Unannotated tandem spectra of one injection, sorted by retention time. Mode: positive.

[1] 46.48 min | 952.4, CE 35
(700.4, 120)
(852.1, 294)
(884.7, 148)
(885.7, 147)
(910.4, 408)
(913.8, 258)
(914.4, 300)
(926.1, 148)
(928.3, 157)
(931.8, 177)
(933.3, 262)
(934.3, 1000)
(935.6, 126)
(938.0, 425)
(938.9, 114)

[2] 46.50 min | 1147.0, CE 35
(929.8, 59)
(953.0, 60)
(1017.2, 70)
(1018.0, 69)
(1094.3, 140)
(1098.6, 180)
(1113.9, 91)
(1114.6, 410)
(1119.1, 79)
(1124.6, 94)
(1126.1, 125)
(1128.7, 1000)
(1129.6, 83)
(1130.3, 93)

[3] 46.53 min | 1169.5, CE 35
(858.3, 455)
(942.9, 281)
(953.0, 248)
(968.7, 808)
(969.5, 942)
(1017.1, 375)
(1025.8, 374)
(1045.6, 512)
(1046.5, 370)
(1079.1, 334)
(1088.7, 518)
(1102.2, 343)
(1132.6, 272)
(1153.0, 1000)
(1153.9, 424)

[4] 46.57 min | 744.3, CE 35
(587.0, 338)
(602.5, 85)
(635.5, 80)
(646.3, 58)
(656.6, 67)
(678.7, 180)
(684.2, 1000)
(685.1, 57)
(696.5, 149)
(697.8, 90)
(703.8, 58)
(707.4, 66)
(709.6, 58)
(732.0, 61)

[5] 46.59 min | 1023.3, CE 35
(782.0, 310)
(857.9, 463)
(922.9, 217)
(938.7, 252)
(943.6, 161)
(964.8, 233)
(968.7, 1000)
(976.1, 187)
(1001.2, 232)
(1009.5, 280)

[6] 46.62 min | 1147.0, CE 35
(984.3, 86)
(999.9, 75)
(1017.9, 99)
(1094.7, 85)
(1098.3, 188)
(1110.2, 104)
(1114.1, 162)
(1114.7, 357)
(1125.0, 107)
(1126.2, 86)
(1128.7, 1000)
(1129.8, 89)
(1130.7, 133)

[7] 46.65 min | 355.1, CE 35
(267.0, 1000)
(285.0, 147)
(337.2, 60)
(339.1, 51)

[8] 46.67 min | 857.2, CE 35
(672.5, 70)
(678.9, 73)
(683.1, 310)
(762.1, 95)
(771.6, 60)
(808.0, 80)
(815.5, 114)
(817.8, 1000)
(824.2, 192)
(829.3, 61)
(831.5, 284)
(834.6, 72)
(838.6, 138)
(844.6, 62)

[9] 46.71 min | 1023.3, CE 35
(782.3, 309)
(858.0, 266)
(922.6, 174)
(940.1, 252)
(953.0, 240)
(968.8, 1000)
(969.6, 273)
(977.2, 170)
(979.8, 209)
(989.1, 224)
(991.3, 290)
(1000.8, 194)
(1001.6, 229)

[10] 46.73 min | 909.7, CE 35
(775.3, 252)
(782.3, 500)
(837.0, 343)
(839.0, 80)
(858.3, 103)
(876.7, 129)
(879.3, 1000)
(881.2, 85)
(890.5, 100)
(891.4, 122)
(893.3, 178)
(895.3, 475)

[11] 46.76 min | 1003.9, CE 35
(771.3, 79)
(929.7, 143)
(942.5, 107)
(956.2, 249)
(958.6, 89)
(961.1, 306)
(964.3, 117)
(969.7, 162)
(974.7, 141)
(975.5, 506)
(977.3, 200)
(980.5, 121)
(982.6, 110)
(983.6, 79)
(984.4, 127)
(985.5, 249)
(987.8, 1000)
(990.1, 103)

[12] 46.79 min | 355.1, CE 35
(267.1, 1000)
(285.0, 158)
(337.1, 55)
(339.1, 41)

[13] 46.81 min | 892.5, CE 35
(729.7, 185)
(730.4, 226)
(823.8, 199)
(837.8, 170)
(838.7, 226)
(854.8, 182)
(857.0, 1000)
(867.0, 541)
(868.4, 172)
(873.1, 431)
(874.1, 261)
(875.1, 388)
(875.8, 183)
(878.1, 379)

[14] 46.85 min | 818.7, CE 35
(587.0, 285)
(635.8, 100)
(678.8, 97)
(704.1, 79)
(767.0, 88)
(769.1, 159)
(769.7, 1000)
(771.4, 69)
(775.4, 164)
(782.1, 139)
(783.3, 324)

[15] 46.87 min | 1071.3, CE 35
(910.5, 245)
(1001.5, 148)
(1017.1, 183)
(1021.1, 217)
(1035.9, 227)
(1039.4, 211)
(1049.8, 1000)
(1050.6, 137)
(1053.5, 145)
(1054.5, 230)
(1055.5, 212)
(1056.5, 149)

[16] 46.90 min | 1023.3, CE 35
(782.2, 638)
(857.6, 254)
(858.6, 221)
(922.9, 377)
(938.7, 213)
(940.3, 238)
(968.7, 1000)
(969.5, 580)
(975.7, 235)
(984.2, 220)
(985.3, 266)
(988.9, 311)
(991.6, 314)
(994.8, 294)
(1001.1, 326)
(1005.4, 252)
(1006.6, 243)
(1007.8, 298)

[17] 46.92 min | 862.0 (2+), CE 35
(695.8, 1000)
(696.6, 898)
(728.5, 65)
(730.9, 69)
(731.5, 63)
(732.2, 178)
(823.0, 64)
(827.6, 148)
(844.9, 71)
(897.9, 87)
(898.6, 134)
(938.8, 67)
(940.7, 66)
(942.4, 107)
(997.7, 82)
(1292.9, 69)
(1294.9, 94)
(1578.8, 62)

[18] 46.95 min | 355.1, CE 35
(267.0, 1000)
(284.9, 169)
(337.0, 53)
(339.2, 46)

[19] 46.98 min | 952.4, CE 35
(771.6, 126)
(832.9, 132)
(838.4, 124)
(852.2, 335)
(895.2, 128)
(903.4, 205)
(905.3, 204)
(911.1, 185)
(914.0, 383)
(914.9, 119)
(924.0, 116)
(928.9, 180)
(931.7, 440)
(933.6, 393)
(934.4, 1000)
(935.2, 227)
(938.1, 404)

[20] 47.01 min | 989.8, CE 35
(722.9, 324)
(871.1, 263)
(873.8, 273)
(901.4, 607)
(926.5, 556)
(931.2, 317)
(937.8, 334)
(942.6, 327)
(945.7, 308)
(961.3, 1000)
(965.5, 314)
(966.3, 502)
(971.7, 631)
(974.9, 466)
(975.6, 896)
(977.6, 779)

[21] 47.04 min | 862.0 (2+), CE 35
(695.7, 1000)
(696.6, 424)
(730.9, 117)
(732.0, 131)
(825.8, 78)
(826.7, 64)
(827.7, 110)
(844.5, 81)
(845.4, 70)
(896.7, 141)
(897.9, 73)
(936.4, 81)
(938.4, 94)
(940.9, 135)
(942.2, 76)
(995.7, 67)
(1066.7, 65)
(1294.0, 62)

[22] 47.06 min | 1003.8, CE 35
(889.6, 97)
(926.0, 113)
(929.9, 207)
(936.3, 151)
(945.5, 111)
(957.1, 161)
(961.3, 615)
(963.0, 96)
(972.0, 186)
(974.1, 162)
(975.1, 437)
(975.8, 184)
(978.0, 102)
(984.5, 315)
(985.3, 231)
(986.2, 194)
(987.8, 1000)
(988.9, 172)

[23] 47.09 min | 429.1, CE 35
(319.0, 54)
(341.0, 1000)
(357.9, 60)
(358.8, 74)
(410.2, 40)
(411.0, 117)

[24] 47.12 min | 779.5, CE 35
(603.0, 111)
(635.6, 109)
(678.7, 195)
(683.0, 332)
(710.6, 100)
(719.7, 76)
(725.2, 75)
(726.9, 1000)
(731.7, 89)
(733.3, 85)
(739.2, 122)
(740.2, 83)
(743.0, 65)
(751.6, 70)
(758.9, 72)
(761.1, 235)
(762.1, 304)
(767.0, 80)

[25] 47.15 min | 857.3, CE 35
(672.5, 112)
(683.0, 428)
(700.3, 140)
(771.5, 108)
(812.9, 119)
(815.7, 299)
(817.6, 1000)
(819.2, 145)
(820.5, 120)
(828.5, 112)
(831.5, 599)
(833.1, 113)
(834.1, 174)
(838.8, 215)
(839.9, 245)

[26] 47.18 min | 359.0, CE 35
(268.1, 50)
(269.1, 134)
(270.0, 199)
(271.1, 55)
(327.1, 90)
(341.0, 1000)
(359.1, 69)

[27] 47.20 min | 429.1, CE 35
(341.1, 1000)
(358.7, 113)
(410.2, 41)
(411.0, 115)

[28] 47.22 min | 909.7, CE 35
(769.3, 95)
(775.3, 360)
(782.3, 533)
(812.3, 90)
(837.1, 251)
(854.2, 99)
(861.8, 93)
(876.7, 177)
(879.5, 1000)
(891.7, 139)
(893.6, 159)
(895.0, 212)
(896.0, 102)

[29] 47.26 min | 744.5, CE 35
(586.9, 461)
(635.6, 61)
(646.5, 61)
(678.8, 143)
(682.1, 77)
(684.2, 1000)
(685.0, 162)
(689.3, 50)
(696.5, 207)
(697.7, 77)
(698.6, 57)
(708.3, 71)
(709.4, 131)
(726.0, 91)
(727.2, 79)
(731.8, 70)

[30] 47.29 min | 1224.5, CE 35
(903.1, 266)
(1008.1, 327)
(1089.9, 239)
(1138.2, 333)
(1153.4, 450)
(1180.5, 430)
(1185.4, 246)
(1187.7, 386)
(1191.5, 462)
(1192.5, 428)
(1195.1, 339)
(1197.0, 266)
(1199.7, 1000)
(1200.8, 267)
(1206.4, 447)
(1209.7, 377)

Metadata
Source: Homo sapiens
Mass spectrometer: Thermo LTQ XL
Fraction: gel slice P
Method: gel loaded with 2ug_Protein
Material: sweat
Treatment: exercise on treadmill
Run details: chromatography: Reversed phase; Easy-Spray PepMap 50µm x 150µm, 100Å, 2µm
Data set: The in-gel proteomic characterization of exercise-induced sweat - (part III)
